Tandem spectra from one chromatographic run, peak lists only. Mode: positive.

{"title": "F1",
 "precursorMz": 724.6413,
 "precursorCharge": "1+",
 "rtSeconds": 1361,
 "ms2": [[380.3979, 7], [381.3997, 2], [486.5565, 8], [488.5276, 100], [489.4999, 17], [705.7698, 2], [706.7557, 7]]}

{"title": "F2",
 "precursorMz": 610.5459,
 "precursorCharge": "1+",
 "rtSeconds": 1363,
 "ms2": [[95.0849, 3], [109.1007, 3], [266.2833, 3], [272.2576, 11], [282.2783, 4], [284.2941, 5], [298.2734, 3], [320.3302, 19], [334.3455, 4], [338.3408, 26], [352.3560, 5], [574.5545, 12], [578.5491, 12], [592.5643, 100]]}

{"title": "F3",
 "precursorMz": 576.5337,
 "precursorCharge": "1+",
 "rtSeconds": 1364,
 "ms2": [[245.2465, 4], [263.2572, 7], [270.2733, 11], [295.2765, 13], [306.2703, 41], [307.2641, 10], [313.3044, 9], [319.2950, 15], [320.3064, 6], [324.3130, 100], [338.3159, 17], [557.6110, 11], [558.5854, 49], [559.6142, 7]]}

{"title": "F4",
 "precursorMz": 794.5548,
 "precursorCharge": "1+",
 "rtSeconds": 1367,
 "ms2": [[164.0173, 98], [368.2151, 4], [378.2331, 5], [515.4133, 6], [516.4172, 7], [527.3961, 5], [528.4892, 8], [542.4379, 9], [614.6671, 7], [631.6319, 3], [692.6494, 11], [758.6549, 6], [776.6936, 100], [777.6904, 5]]}

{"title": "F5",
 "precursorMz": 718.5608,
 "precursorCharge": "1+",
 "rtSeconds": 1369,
 "ms2": [[163.9948, 31], [577.5701, 100], [699.6862, 7], [700.6501, 15], [701.7349, 3]]}

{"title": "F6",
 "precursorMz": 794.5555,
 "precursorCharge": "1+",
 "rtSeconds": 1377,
 "ms2": [[163.9743, 58], [483.4505, 5], [484.4177, 7], [501.4223, 17], [502.3880, 10], [511.4981, 6], [512.5143, 5], [528.4875, 15], [529.4768, 24], [530.4079, 19], [614.6844, 8], [631.5763, 7], [758.7313, 7], [776.7410, 100]]}

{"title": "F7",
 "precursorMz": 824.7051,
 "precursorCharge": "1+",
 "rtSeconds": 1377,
 "ms2": [[109.1001, 2], [146.9812, 3], [153.9327, 2], [168.0781, 5], [184.0727, 100], [281.9260, 2], [641.5594, 3], [806.6058, 7], [806.7620, 4]]}

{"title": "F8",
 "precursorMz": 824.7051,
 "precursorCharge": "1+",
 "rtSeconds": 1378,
 "ms2": [[184.0034, 5], [644.6042, 3], [662.7316, 4], [750.8435, 4], [765.0273, 3], [765.6966, 5], [766.7076, 5], [778.7570, 6], [788.7302, 12], [792.8129, 3], [796.8519, 3], [797.7167, 3], [806.7415, 100], [807.7280, 11]]}

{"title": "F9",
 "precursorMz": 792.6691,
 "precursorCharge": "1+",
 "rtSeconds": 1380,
 "ms2": [[236.1227, 3], [482.4542, 28], [500.4864, 57], [510.4868, 24], [528.4838, 100], [529.3915, 6], [774.7441, 5]]}

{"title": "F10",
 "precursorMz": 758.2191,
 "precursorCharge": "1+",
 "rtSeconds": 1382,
 "ms2": [[147.0654, 27], [149.0446, 34], [207.0320, 13], [221.0840, 42], [225.0424, 16], [281.0504, 100], [299.0610, 39], [326.9651, 14], [341.0171, 70], [344.9757, 8], [355.0692, 39], [359.0275, 27], [415.0357, 46], [429.0876, 15]]}

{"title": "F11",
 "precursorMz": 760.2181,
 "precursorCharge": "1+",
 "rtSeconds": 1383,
 "ms2": [[147.0652, 40], [149.0444, 54], [221.0837, 54], [281.0501, 100], [282.0505, 37], [283.0474, 47], [299.0608, 37], [341.0166, 55], [342.0170, 29], [343.0142, 44], [355.0689, 28], [357.0669, 23], [415.0352, 24], [417.0337, 41]]}

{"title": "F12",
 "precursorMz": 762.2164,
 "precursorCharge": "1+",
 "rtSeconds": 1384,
 "ms2": [[147.0652, 12], [149.0443, 16], [184.0728, 100], [221.0838, 11], [223.0802, 9], [281.0500, 22], [282.0501, 14], [283.0473, 27], [301.0580, 9], [341.0166, 10], [342.0168, 9], [343.0141, 20], [357.0663, 10], [417.0332, 12]]}

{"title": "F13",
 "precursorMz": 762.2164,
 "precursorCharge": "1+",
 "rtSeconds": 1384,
 "ms2": [[184.0103, 73], [280.9885, 62], [281.9891, 47], [282.9730, 91], [283.9699, 25], [430.0911, 20], [431.0756, 64], [432.0629, 32], [433.0178, 32], [504.1974, 26], [505.1260, 95], [506.1094, 67], [507.1113, 100], [744.8074, 28]]}

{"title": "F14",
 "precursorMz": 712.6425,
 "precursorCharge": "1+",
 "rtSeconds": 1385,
 "ms2": [[442.3758, 2], [488.4758, 100], [489.4484, 21], [693.7135, 5], [694.7144, 11]]}

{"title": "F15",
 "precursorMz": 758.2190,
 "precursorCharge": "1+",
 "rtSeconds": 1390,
 "ms2": [[147.0651, 28], [149.0444, 35], [207.0316, 15], [221.0836, 46], [225.0423, 17], [266.9983, 8], [281.0501, 100], [299.0607, 39], [326.9648, 14], [341.0166, 74], [355.0687, 39], [359.0270, 28], [415.0352, 49], [429.0869, 15]]}

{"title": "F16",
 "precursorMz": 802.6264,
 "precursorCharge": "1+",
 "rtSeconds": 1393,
 "ms2": [[183.9891, 100], [524.4502, 2], [640.6476, 25], [784.7385, 13]]}

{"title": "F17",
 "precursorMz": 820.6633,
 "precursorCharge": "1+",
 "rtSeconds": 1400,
 "ms2": [[259.2193, 4], [276.2576, 6], [382.3617, 2], [478.4937, 6], [628.8143, 2], [640.6760, 100], [642.7028, 15], [658.6509, 32], [802.7726, 7]]}

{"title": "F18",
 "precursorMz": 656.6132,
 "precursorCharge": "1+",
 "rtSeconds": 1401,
 "ms2": [[262.2522, 15], [263.2554, 20], [264.2498, 7], [264.2695, 11], [280.2628, 17], [281.2662, 23], [282.2794, 23], [298.2737, 10], [299.2767, 13], [300.2895, 20], [602.5818, 8], [620.5922, 44], [638.6003, 100], [656.6047, 6]]}

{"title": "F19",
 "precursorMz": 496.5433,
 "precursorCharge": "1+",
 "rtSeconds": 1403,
 "ms2": [[212.2085, 6], [240.2395, 14], [268.2550, 29], [296.3065, 20], [478.5815, 100]]}

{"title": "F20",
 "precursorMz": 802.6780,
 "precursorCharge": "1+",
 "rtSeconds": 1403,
 "ms2": [[184.0360, 100], [524.3643, 3], [622.7265, 3], [640.6872, 49], [742.9351, 4], [766.7764, 4], [784.7564, 50], [785.7172, 4]]}

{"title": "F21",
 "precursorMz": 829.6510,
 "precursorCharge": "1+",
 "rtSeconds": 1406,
 "ms2": [[124.9998, 2], [184.0727, 100], [185.0762, 10], [411.3607, 11], [429.3713, 16], [517.2566, 6], [534.2618, 7], [535.2683, 17], [550.2548, 3], [551.2653, 11], [801.5606, 2]]}

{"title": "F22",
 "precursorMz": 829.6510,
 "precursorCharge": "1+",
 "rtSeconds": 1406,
 "ms2": [[183.9909, 8], [411.3940, 79], [429.4026, 100], [517.3310, 4], [534.1508, 6], [535.2919, 13], [536.3814, 3], [551.3008, 11], [667.7154, 2], [793.6539, 3], [811.6894, 29], [812.6754, 5]]}

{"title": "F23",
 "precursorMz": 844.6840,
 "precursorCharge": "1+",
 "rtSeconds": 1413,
 "ms2": [[184.0728, 100], [185.0765, 19], [186.0762, 4], [495.2697, 3], [522.2594, 4], [523.2686, 33], [537.2494, 5], [539.2639, 25], [549.2476, 23], [566.2495, 20], [567.2587, 73], [664.6235, 7], [827.5409, 9], [844.6759, 3]]}

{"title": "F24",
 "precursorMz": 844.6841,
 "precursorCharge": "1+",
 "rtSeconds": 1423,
 "ms2": [[90.9320, 6], [107.0797, 6], [139.1479, 7], [184.0726, 100], [185.0760, 24], [298.8105, 6], [523.2711, 16], [526.4999, 7], [539.2618, 11], [549.2488, 10], [567.2591, 42], [664.6256, 11], [730.2192, 7], [828.5245, 8]]}

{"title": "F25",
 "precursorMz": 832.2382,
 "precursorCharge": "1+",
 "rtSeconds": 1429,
 "ms2": [[147.0652, 17], [149.0444, 22], [184.0729, 13], [221.0838, 54], [225.0424, 11], [266.9984, 17], [281.0503, 55], [285.0087, 15], [299.0610, 22], [341.0168, 31], [355.0691, 100], [359.0273, 13], [400.9835, 14], [415.0356, 22]]}

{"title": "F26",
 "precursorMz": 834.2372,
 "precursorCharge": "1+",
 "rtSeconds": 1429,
 "ms2": [[147.0652, 25], [149.0444, 31], [221.0836, 73], [266.9975, 17], [281.0500, 68], [282.0507, 22], [283.0470, 25], [299.0606, 25], [341.0165, 30], [343.0143, 20], [355.0688, 100], [356.0691, 49], [357.0664, 73], [415.0352, 19]]}

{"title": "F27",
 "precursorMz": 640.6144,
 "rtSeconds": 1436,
 "ms2": [[264.2678, 4], [265.2703, 6], [266.2581, 3], [282.2783, 7], [283.2819, 11], [284.2849, 4], [300.2888, 5], [301.2924, 7], [302.2953, 3], [412.4140, 2], [468.4763, 2], [604.5912, 3], [622.6012, 12], [640.6082, 100]]}

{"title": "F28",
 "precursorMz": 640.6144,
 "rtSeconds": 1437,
 "ms2": [[264.2763, 14], [265.3049, 19], [282.2813, 29], [283.2847, 35], [284.2843, 9], [300.2920, 15], [301.2988, 18], [357.4038, 10], [399.4021, 9], [412.4680, 10], [603.7132, 20], [604.7044, 27], [621.6744, 66], [622.6882, 100]]}

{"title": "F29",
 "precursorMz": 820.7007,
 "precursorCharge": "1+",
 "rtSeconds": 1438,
 "ms2": [[236.0800, 2], [500.4409, 3], [510.4631, 33], [528.4706, 100], [529.4983, 4], [556.4844, 7], [802.7626, 28], [803.6428, 2]]}

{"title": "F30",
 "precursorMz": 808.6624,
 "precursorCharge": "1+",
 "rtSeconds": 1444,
 "ms2": [[262.2136, 6], [616.6561, 5], [628.6296, 100], [630.6692, 14], [646.6344, 29], [790.7913, 18]]}

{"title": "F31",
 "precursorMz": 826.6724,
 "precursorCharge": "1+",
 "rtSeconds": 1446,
 "ms2": [[183.9785, 26], [532.4443, 3], [548.3697, 2], [549.3237, 6], [572.5186, 7], [664.6795, 9], [682.7250, 4], [768.8583, 2], [770.6130, 3], [790.8138, 7], [794.7472, 3], [798.5048, 3], [808.7691, 100], [809.8588, 7]]}

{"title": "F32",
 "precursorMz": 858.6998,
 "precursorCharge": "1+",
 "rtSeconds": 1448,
 "ms2": [[563.5441, 3], [571.5098, 5], [580.4224, 5], [591.5919, 3], [678.7997, 3], [696.7153, 100], [697.4983, 3], [800.7495, 4], [822.9279, 6], [823.8018, 4], [826.7851, 4], [830.8845, 3], [840.7589, 68], [841.6990, 14]]}

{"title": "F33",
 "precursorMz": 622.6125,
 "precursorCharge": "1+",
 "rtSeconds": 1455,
 "ms2": [[252.3144, 2], [264.3039, 30], [265.2786, 10], [282.3112, 41], [300.3080, 59], [323.3825, 5], [340.4083, 32], [586.7058, 7], [604.7024, 100], [605.6752, 5]]}

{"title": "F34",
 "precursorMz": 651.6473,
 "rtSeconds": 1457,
 "ms2": [[181.8421, 33], [264.2676, 36], [282.2788, 45], [300.2898, 89], [437.9472, 40], [444.1676, 36], [514.5837, 34], [534.4377, 37], [544.9589, 32], [570.6262, 34], [633.5998, 100], [634.6890, 83]]}

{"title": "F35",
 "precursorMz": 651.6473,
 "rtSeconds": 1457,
 "ms2": [[264.3135, 8], [265.2039, 6], [282.2684, 16], [300.3231, 12], [370.4250, 8], [412.3935, 5], [593.6367, 42], [604.7370, 6], [606.7639, 6], [615.6941, 8], [616.7369, 16], [633.0688, 26], [633.6992, 74], [634.6746, 100]]}

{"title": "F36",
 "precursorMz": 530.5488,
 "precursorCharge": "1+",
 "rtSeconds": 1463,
 "ms2": [[165.1567, 3], [203.0866, 6], [260.2609, 5], [264.2279, 3], [334.3376, 4], [459.2970, 5], [474.4441, 3], [482.4111, 3], [484.3968, 5], [485.4226, 4], [494.5014, 4], [512.4203, 63], [513.4792, 100], [525.3089, 6]]}

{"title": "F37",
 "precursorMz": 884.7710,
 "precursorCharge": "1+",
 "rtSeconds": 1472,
 "ms2": [[299.1387, 7], [317.1751, 5], [340.2363, 25], [352.1602, 5], [370.1873, 35], [587.5020, 3], [589.6211, 6], [591.6234, 3], [614.4675, 6], [638.4799, 3], [848.7573, 16], [866.1353, 16], [866.7757, 100], [867.7329, 10]]}

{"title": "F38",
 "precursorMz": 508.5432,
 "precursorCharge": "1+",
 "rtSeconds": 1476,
 "ms2": [[490.5394, 100]]}

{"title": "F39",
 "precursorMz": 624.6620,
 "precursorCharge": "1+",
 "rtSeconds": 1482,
 "ms2": [[267.2583, 17], [268.2441, 18], [269.2584, 4], [296.3125, 8], [300.3055, 34], [323.3616, 24], [324.3666, 37], [325.3494, 10], [356.4053, 40], [357.4058, 3], [368.3904, 3], [588.6639, 7], [606.6809, 100], [607.7377, 3]]}

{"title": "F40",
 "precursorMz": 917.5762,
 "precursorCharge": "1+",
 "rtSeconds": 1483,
 "ms2": [[503.2432, 25], [521.2537, 17], [547.2322, 9], [552.2720, 34], [565.2435, 52], [579.2584, 100], [580.2667, 16], [606.2462, 25], [607.2538, 57], [639.2798, 86], [799.5510, 18], [858.5634, 7], [885.5499, 33], [917.5759, 13]]}

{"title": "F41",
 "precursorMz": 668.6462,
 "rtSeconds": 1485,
 "ms2": [[252.2681, 2], [253.2714, 2], [264.2678, 5], [265.2704, 7], [266.2581, 3], [282.2784, 10], [283.2817, 12], [284.2849, 4], [300.2887, 6], [301.2922, 9], [302.2949, 3], [632.6232, 3], [650.6345, 14], [668.6435, 100]]}

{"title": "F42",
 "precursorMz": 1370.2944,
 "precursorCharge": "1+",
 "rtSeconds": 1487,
 "ms2": [[547.5815, 12], [774.9943, 11], [850.6418, 10], [940.9644, 10], [949.8838, 12], [1034.7906, 9], [1091.9924, 10], [1097.5784, 11], [1141.8590, 10], [1301.3057, 9], [1334.2061, 27], [1351.9565, 100], [1352.9794, 91], [1353.5900, 17]]}

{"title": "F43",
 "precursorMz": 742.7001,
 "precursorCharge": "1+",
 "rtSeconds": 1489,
 "ms2": [[441.4040, 4], [475.3860, 3], [476.3035, 4], [486.4221, 6], [683.9399, 3], [684.7087, 15], [686.5759, 6], [705.7391, 3], [706.6570, 7], [707.8040, 4], [723.6876, 45], [724.6873, 100], [725.6437, 24], [742.7023, 94]]}

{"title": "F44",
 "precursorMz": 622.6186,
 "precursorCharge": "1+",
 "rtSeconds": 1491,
 "ms2": [[109.1007, 2], [267.2674, 100], [295.2989, 5], [296.3300, 2], [300.3251, 3], [312.3251, 7], [323.3301, 97], [352.3921, 2], [356.3869, 4], [594.6436, 3], [604.6489, 3]]}

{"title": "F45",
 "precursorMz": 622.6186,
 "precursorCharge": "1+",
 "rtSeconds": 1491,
 "ms2": [[267.2108, 67], [295.3041, 5], [300.2615, 6], [312.3018, 6], [323.2973, 100], [356.3345, 8], [408.4828, 2], [593.6404, 3], [594.6432, 3], [604.6098, 48], [605.6235, 3]]}

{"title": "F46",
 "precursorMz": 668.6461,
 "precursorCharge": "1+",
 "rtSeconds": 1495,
 "ms2": [[252.2682, 3], [253.2715, 4], [264.2679, 13], [265.2705, 16], [266.2578, 7], [282.2785, 19], [283.2818, 26], [284.2848, 9], [300.2888, 11], [301.2924, 15], [302.2950, 7], [632.6232, 4], [650.6342, 21], [668.6430, 100]]}

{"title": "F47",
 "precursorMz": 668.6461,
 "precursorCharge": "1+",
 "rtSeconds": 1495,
 "ms2": [[265.3329, 17], [266.3323, 6], [282.3504, 35], [283.3379, 31], [284.3267, 4], [300.3388, 15], [301.3446, 15], [427.5253, 11], [619.8109, 10], [620.8044, 4], [631.7552, 32], [632.7703, 16], [649.8056, 100], [650.7406, 50]]}

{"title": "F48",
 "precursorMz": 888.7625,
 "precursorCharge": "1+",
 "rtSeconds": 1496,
 "ms2": [[517.4481, 3], [588.4758, 4], [589.5834, 6], [591.5160, 9], [592.4815, 5], [593.5212, 7], [595.5043, 7], [609.2606, 5], [610.3359, 6], [830.8082, 3], [852.6915, 7], [853.7588, 17], [870.7769, 63], [871.7134, 100]]}

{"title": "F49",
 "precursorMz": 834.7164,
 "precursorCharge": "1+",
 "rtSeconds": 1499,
 "ms2": [[545.5804, 4], [547.5176, 6], [563.5268, 17], [567.4611, 3], [569.5049, 6], [798.8500, 6], [799.7464, 8], [816.8414, 100], [817.7180, 22]]}

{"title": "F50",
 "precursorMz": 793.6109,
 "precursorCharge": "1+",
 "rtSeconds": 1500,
 "ms2": [[196.9979, 11], [355.2260, 11], [366.2810, 5], [527.3693, 6], [609.4986, 6], [683.5745, 5], [711.4894, 4], [723.6318, 4], [729.7412, 5], [737.5782, 5], [743.5787, 11], [757.6848, 6], [761.6354, 25], [775.7085, 100]]}

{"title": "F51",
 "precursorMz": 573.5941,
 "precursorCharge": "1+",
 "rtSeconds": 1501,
 "ms2": [[95.0851, 52], [97.1007, 37], [107.0851, 14], [109.1008, 50], [111.1164, 29], [121.1009, 22], [123.1166, 36], [135.1166, 30], [137.1323, 19], [149.1323, 27], [153.0543, 13], [163.1478, 17], [555.5868, 25], [573.5986, 100]]}

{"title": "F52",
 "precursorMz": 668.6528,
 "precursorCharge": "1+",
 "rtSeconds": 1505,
 "ms2": [[632.8616, 11], [650.7149, 100], [651.4609, 22]]}

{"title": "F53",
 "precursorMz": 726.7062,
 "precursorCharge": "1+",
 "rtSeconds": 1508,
 "ms2": [[666.7295, 2], [668.6972, 13], [669.5840, 2], [670.5331, 4], [680.6432, 3], [689.7702, 3], [690.7233, 6], [698.6959, 2], [707.7644, 51], [708.7115, 100], [709.6224, 10], [726.7025, 62]]}

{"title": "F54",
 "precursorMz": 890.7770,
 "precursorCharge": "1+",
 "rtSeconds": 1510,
 "ms2": [[573.5909, 7], [575.5081, 5], [595.6028, 10], [596.5132, 18], [597.5212, 24], [598.5803, 6], [599.5955, 8], [612.2611, 5], [749.6683, 4], [762.6865, 4], [854.6984, 11], [855.7546, 36], [872.8356, 100], [873.7419, 74]]}

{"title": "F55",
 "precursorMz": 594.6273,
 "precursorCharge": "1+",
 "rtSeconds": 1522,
 "ms2": [[267.3200, 6], [282.2880, 5], [295.2982, 5], [310.3031, 7], [323.4014, 4], [327.3389, 9], [328.3493, 13], [534.3211, 4], [535.5824, 83], [536.6384, 7], [562.6372, 6], [575.6099, 7], [576.5844, 100], [577.5567, 22]]}

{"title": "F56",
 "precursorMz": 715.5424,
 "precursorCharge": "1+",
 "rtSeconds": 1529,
 "ms2": [[187.0712, 6], [225.0351, 6], [227.0752, 8], [523.3588, 5], [529.4811, 9], [541.5219, 6], [565.4348, 4], [591.4238, 6], [633.4625, 6], [659.5939, 6], [678.6628, 7], [679.7198, 8], [696.7258, 100], [697.6580, 93]]}

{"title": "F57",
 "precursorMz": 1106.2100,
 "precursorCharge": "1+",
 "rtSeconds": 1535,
 "ms2": [[296.3296, 4], [297.3333, 2], [552.6058, 50], [553.6092, 100], [554.6125, 50]]}

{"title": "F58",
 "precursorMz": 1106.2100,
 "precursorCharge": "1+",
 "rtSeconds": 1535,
 "ms2": [[552.7524, 50], [553.6719, 100], [554.5972, 50]]}

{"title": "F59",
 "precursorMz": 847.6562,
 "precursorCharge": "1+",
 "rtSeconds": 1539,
 "ms2": [[567.5618, 3], [569.4977, 3], [581.5131, 6], [593.4935, 3], [621.4824, 2], [635.5886, 4], [647.4832, 2], [689.5440, 10], [691.6589, 3], [811.8668, 9], [819.7932, 3], [829.0430, 13], [829.8338, 100], [830.8042, 11]]}

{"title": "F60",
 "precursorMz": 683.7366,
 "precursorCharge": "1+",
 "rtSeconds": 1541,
 "ms2": [[132.1379, 16], [133.1413, 3], [264.2681, 3], [282.2784, 6], [300.2888, 4], [552.6066, 21], [553.6099, 100], [666.6561, 4]]}

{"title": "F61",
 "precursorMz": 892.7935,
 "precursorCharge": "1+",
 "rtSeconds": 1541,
 "ms2": [[593.4604, 3], [594.5532, 5], [595.5311, 12], [596.5075, 21], [597.5304, 30], [598.5567, 17], [599.5364, 19], [600.5161, 8], [601.5493, 8], [856.8536, 4], [857.8352, 10], [860.8351, 4], [874.7991, 43], [875.7258, 100]]}

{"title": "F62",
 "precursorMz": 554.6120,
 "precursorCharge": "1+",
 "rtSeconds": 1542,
 "ms2": [[535.7912, 100], [536.8046, 15]]}

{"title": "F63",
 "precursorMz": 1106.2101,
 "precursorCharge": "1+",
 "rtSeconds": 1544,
 "ms2": [[296.3297, 3], [297.3347, 3], [552.6063, 47], [553.6095, 100], [554.6127, 49]]}

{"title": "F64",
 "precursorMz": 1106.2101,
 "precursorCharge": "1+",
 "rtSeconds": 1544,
 "ms2": [[552.6513, 48], [553.6299, 100], [554.6013, 47]]}

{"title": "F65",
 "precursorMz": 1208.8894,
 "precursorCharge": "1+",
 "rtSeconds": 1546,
 "ms2": [[200.1040, 53], [261.2348, 54], [295.1996, 48], [342.2965, 69], [398.2872, 54], [467.4071, 56], [600.8729, 63], [807.0309, 52], [870.3749, 61], [940.4285, 55], [1082.3776, 51], [1190.9386, 100]]}

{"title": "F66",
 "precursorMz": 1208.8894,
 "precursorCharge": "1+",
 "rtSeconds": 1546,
 "ms2": [[664.6667, 6], [692.7767, 3], [835.7890, 40], [853.7928, 11], [929.5312, 3], [942.7965, 6], [1149.0253, 3], [1150.8752, 5], [1154.1108, 4], [1154.8806, 4], [1172.9041, 10], [1177.0557, 4], [1190.9923, 100], [1192.0989, 6]]}

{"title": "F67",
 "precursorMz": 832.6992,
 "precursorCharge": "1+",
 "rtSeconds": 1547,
 "ms2": [[146.1728, 15], [184.0725, 66], [220.9709, 15], [242.2469, 43], [272.2591, 19], [296.3303, 59], [326.3389, 31], [472.8398, 17], [508.0876, 15], [670.8161, 19], [673.9384, 21], [735.4271, 16], [796.7992, 29], [814.8024, 100]]}

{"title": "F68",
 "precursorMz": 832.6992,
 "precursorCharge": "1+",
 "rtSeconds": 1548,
 "ms2": [[272.1743, 2], [397.3293, 11], [543.4869, 2], [548.5399, 3], [549.6020, 3], [576.6052, 4], [578.5959, 4], [722.6754, 2], [786.8022, 3], [796.7672, 6], [797.8242, 5], [800.8304, 7], [814.8085, 100], [815.6377, 12]]}

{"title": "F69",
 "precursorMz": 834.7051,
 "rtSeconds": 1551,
 "ms2": [[798.8181, 5], [802.8786, 8], [816.7863, 100], [817.6627, 6]]}

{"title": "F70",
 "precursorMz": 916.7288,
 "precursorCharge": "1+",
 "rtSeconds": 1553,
 "ms2": [[311.2449, 4], [593.5449, 4], [595.5777, 36], [596.5744, 29], [597.5570, 33], [617.6215, 4], [619.5604, 10], [621.5142, 48], [623.5763, 14], [625.6069, 4], [881.8387, 9], [898.0719, 5], [899.1131, 35], [899.8024, 100]]}

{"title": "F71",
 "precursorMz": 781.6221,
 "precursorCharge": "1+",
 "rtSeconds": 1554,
 "ms2": [[613.4365, 22], [669.4991, 100], [725.5608, 26]]}

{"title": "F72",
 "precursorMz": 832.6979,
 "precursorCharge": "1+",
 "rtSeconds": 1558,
 "ms2": [[397.3419, 6], [548.5930, 5], [552.3034, 3], [554.4109, 4], [566.4135, 4], [567.4782, 2], [576.6219, 3], [796.7651, 5], [797.9265, 2], [800.8412, 6], [804.9474, 2], [814.8208, 100], [815.7114, 15]]}

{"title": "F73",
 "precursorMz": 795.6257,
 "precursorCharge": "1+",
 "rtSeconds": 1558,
 "ms2": [[197.0168, 58], [585.6055, 9], [599.6074, 16], [611.5586, 9], [645.6016, 8], [671.5045, 9], [699.6716, 9], [713.5818, 12], [735.6707, 7], [739.6428, 10], [759.6309, 10], [763.6595, 32], [764.6808, 14], [777.6995, 100]]}

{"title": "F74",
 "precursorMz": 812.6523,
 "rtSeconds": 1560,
 "ms2": [[534.2614, 34], [535.2689, 100]]}

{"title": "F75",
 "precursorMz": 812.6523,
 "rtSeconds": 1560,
 "ms2": [[534.2933, 14], [535.2817, 100]]}

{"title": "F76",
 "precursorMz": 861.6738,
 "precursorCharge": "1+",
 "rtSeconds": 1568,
 "ms2": [[197.0246, 4], [355.2212, 7], [595.5031, 8], [677.7578, 3], [779.7458, 3], [797.6741, 4], [803.8354, 5], [811.7924, 6], [815.8445, 4], [825.8147, 11], [829.8022, 12], [833.7793, 4], [843.7535, 100], [844.7051, 6]]}

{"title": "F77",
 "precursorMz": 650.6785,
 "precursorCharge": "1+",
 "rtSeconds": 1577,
 "ms2": [[267.2934, 3], [295.2465, 68], [323.2999, 100], [328.3356, 14], [351.3963, 7], [356.3563, 14], [618.6074, 12], [632.6472, 9], [633.5482, 2]]}

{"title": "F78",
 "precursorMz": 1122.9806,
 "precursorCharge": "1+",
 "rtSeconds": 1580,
 "ms2": [[582.6291, 2], [712.5765, 2], [853.7424, 3], [856.7900, 2], [1069.0435, 2], [1080.7611, 3], [1086.9890, 10], [1088.0608, 4], [1090.9768, 2], [1094.9806, 2], [1104.9689, 49], [1105.8901, 8], [1114.1195, 2], [1122.9720, 100]]}

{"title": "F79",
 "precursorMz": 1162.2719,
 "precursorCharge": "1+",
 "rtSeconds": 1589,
 "ms2": [[580.6377, 50], [581.6407, 100], [582.6439, 50]]}

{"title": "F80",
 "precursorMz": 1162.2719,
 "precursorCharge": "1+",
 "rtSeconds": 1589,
 "ms2": [[580.7781, 48], [581.7224, 100], [582.6569, 45]]}

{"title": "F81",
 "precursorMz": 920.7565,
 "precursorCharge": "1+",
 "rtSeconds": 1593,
 "ms2": [[597.5329, 14], [598.5681, 40], [599.5638, 45], [600.5657, 30], [601.5219, 29], [602.5709, 3], [621.5216, 5], [622.5116, 13], [623.5427, 17], [624.5353, 8], [625.4954, 10], [885.8571, 8], [902.7810, 17], [903.7327, 100]]}

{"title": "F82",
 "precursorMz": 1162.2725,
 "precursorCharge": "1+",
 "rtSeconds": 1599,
 "ms2": [[580.6374, 45], [581.6404, 100], [582.6434, 50]]}

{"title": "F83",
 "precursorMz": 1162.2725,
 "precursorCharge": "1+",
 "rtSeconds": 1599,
 "ms2": [[580.7335, 55], [581.7180, 100], [582.6916, 49]]}

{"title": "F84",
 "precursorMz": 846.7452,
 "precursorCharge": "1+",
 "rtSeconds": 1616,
 "ms2": [[546.6124, 3], [547.5767, 14], [548.5504, 37], [549.5518, 37], [573.5798, 21], [574.5780, 84], [575.5458, 100], [576.5496, 4], [577.5797, 5], [579.4364, 4], [580.4069, 4], [811.8168, 11], [828.8555, 25], [829.8040, 91]]}

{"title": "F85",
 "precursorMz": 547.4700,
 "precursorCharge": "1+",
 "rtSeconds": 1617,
 "ms2": [[121.0502, 9], [123.0361, 5], [135.0052, 15], [137.0603, 6], [149.1220, 8], [163.1447, 5], [219.1040, 28], [237.1376, 100], [293.1198, 20], [311.2156, 32], [473.4242, 19], [529.3973, 6], [530.3390, 10], [547.4629, 91]]}

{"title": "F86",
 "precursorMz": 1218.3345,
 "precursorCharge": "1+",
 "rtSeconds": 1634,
 "ms2": [[591.6611, 2], [608.6688, 51], [609.6716, 100], [610.6749, 50]]}

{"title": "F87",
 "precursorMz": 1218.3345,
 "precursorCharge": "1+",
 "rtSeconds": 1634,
 "ms2": [[608.7490, 49], [609.7091, 100], [610.6810, 48]]}

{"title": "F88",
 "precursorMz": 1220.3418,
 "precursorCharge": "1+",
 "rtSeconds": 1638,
 "ms2": [[608.6694, 16], [609.6718, 69], [610.6749, 100], [611.6785, 68], [612.6823, 18]]}

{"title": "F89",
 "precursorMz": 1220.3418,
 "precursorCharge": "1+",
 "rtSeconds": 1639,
 "ms2": [[608.7819, 18], [609.7214, 67], [610.6886, 100], [611.6692, 69], [612.6765, 18]]}

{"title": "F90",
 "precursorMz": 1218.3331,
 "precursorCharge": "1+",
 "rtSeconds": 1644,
 "ms2": [[608.6684, 47], [609.6712, 100], [610.6747, 49]]}

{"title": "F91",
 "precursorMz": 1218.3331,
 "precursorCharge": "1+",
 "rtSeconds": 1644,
 "ms2": [[608.7582, 51], [609.7032, 100], [610.6964, 52]]}

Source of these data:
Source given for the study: soil microbial community
MS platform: LTQ Orbitrap Velos Pro
Method: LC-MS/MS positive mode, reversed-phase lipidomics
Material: arid grassland soil
Treatment: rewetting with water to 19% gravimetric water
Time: 10 min after wet-up
Dataset: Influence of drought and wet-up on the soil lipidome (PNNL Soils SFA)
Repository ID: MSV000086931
